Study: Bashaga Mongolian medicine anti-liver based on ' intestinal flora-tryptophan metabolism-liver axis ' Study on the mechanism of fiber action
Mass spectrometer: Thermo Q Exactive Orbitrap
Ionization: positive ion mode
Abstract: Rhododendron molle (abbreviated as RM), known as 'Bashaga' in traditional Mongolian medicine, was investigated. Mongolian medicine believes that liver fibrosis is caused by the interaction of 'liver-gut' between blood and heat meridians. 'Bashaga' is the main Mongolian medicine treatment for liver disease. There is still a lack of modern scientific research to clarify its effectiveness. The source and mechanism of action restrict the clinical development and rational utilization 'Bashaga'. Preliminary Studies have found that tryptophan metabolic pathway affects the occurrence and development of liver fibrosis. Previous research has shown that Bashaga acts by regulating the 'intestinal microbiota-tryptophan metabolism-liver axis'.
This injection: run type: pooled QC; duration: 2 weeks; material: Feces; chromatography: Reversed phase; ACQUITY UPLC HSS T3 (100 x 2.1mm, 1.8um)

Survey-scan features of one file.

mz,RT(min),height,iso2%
309.169,3.81,2.6e5,-
401.233,3.81,2.4e5,-
375.253,3.81,2.0e5,-
375.322,3.85,2.4e6,-
190.050,3.85,1.7e6,-
221.154,3.85,1.4e6,-
429.300,3.85,1.2e6,-
412.306,3.85,1.0e6,-
139.112,3.85,9.2e5,-
279.159,3.85,8.4e5,-
144.081,3.85,7.3e5,-
365.233,3.85,5.6e5,-
297.169,3.85,4.9e5,-
123.041,3.85,4.9e5,-
271.206,3.85,4.8e5,-
331.191,3.85,4.7e5,-
456.320,3.85,4.0e5,-
123.117,3.85,3.3e5,-
611.343,3.85,3.1e5,-
414.231,3.85,3.0e5,-
448.315,3.85,2.7e5,-
351.253,3.88,2.7e6,-
239.164,3.88,1.3e6,-
609.328,3.88,9.6e5,-
333.243,3.88,8.5e5,-
359.258,3.88,7.9e5,-
273.185,3.88,6.4e5,-
409.310,3.88,6.1e5,-
425.252,3.88,6.1e5,-
257.175,3.88,5.0e5,-
254.175,3.88,3.5e5,-
193.159,3.88,3.5e5,-
423.290,3.88,2.9e5,-
263.201,3.88,2.6e5,-
505.353,3.88,2.3e5,-
305.186,3.92,1.9e6,-
440.195,3.92,9.7e5,-
281.138,3.92,9.4e5,-
617.249,3.92,7.7e5,-
341.248,3.92,6.2e5,-
295.153,3.92,6.2e5,-
393.312,3.92,6.0e5,-
404.252,3.92,5.5e5,-
293.186,3.92,5.2e5,-
299.201,3.92,4.7e5,-
317.248,3.92,2.2e5,-
249.112,3.95,1.0e6,-
384.238,3.95,9.8e5,-
373.306,3.95,7.5e5,-
299.237,3.95,5.2e5,-
369.263,3.95,2.9e5,-
336.225,3.95,2.2e5,-
427.267,3.99,2.4e6,-
407.280,3.99,1.4e6,-
613.359,3.99,9.4e5,-
253.144,3.99,8.2e5,-
257.190,3.99,3.9e5,-
447.273,3.99,3.9e5,-
363.253,4.02,2.4e6,-
275.201,4.02,2.2e6,-
473.326,4.02,2.0e6,-
455.316,4.02,1.4e6,-
403.248,4.02,1.2e6,-
333.206,4.02,1.1e6,-
417.264,4.02,9.3e5,-
401.162,4.02,7.5e5,-
385.238,4.02,6.0e5,-
102.536,4.02,4.8e5,-
417.226,4.02,4.1e5,-
111.985,4.02,3.8e5,-
459.273,4.02,2.7e5,-
433.295,4.02,2.4e5,-
283.191,4.02,2.0e5,-
541.298,4.02,2.0e5,-
269.190,4.02,1.9e5,-
363.301,4.06,2.1e6,-
182.118,4.06,2.1e6,-
277.144,4.06,1.3e6,-
414.322,4.06,1.2e6,-
416.247,4.06,1.0e6,-
401.269,4.06,7.8e5,-
447.311,4.06,7.6e5,-
457.257,4.06,6.2e5,-
287.201,4.06,5.6e5,-
219.102,4.06,5.2e5,-
399.253,4.06,5.1e5,-
412.197,4.06,4.6e5,-
359.222,4.06,4.4e5,-
461.289,4.06,4.2e5,-
409.221,4.06,3.7e5,-
432.320,4.06,3.4e5,-
407.295,4.06,3.4e5,-
411.326,4.06,3.0e5,-
383.258,4.06,3.0e5,-
561.340,4.06,2.6e5,-
340.257,4.06,2.2e5,-
317.175,4.06,2.2e5,-
341.211,4.06,2.1e5,-
479.300,4.06,1.9e5,-
351.216,4.10,9.5e5,-
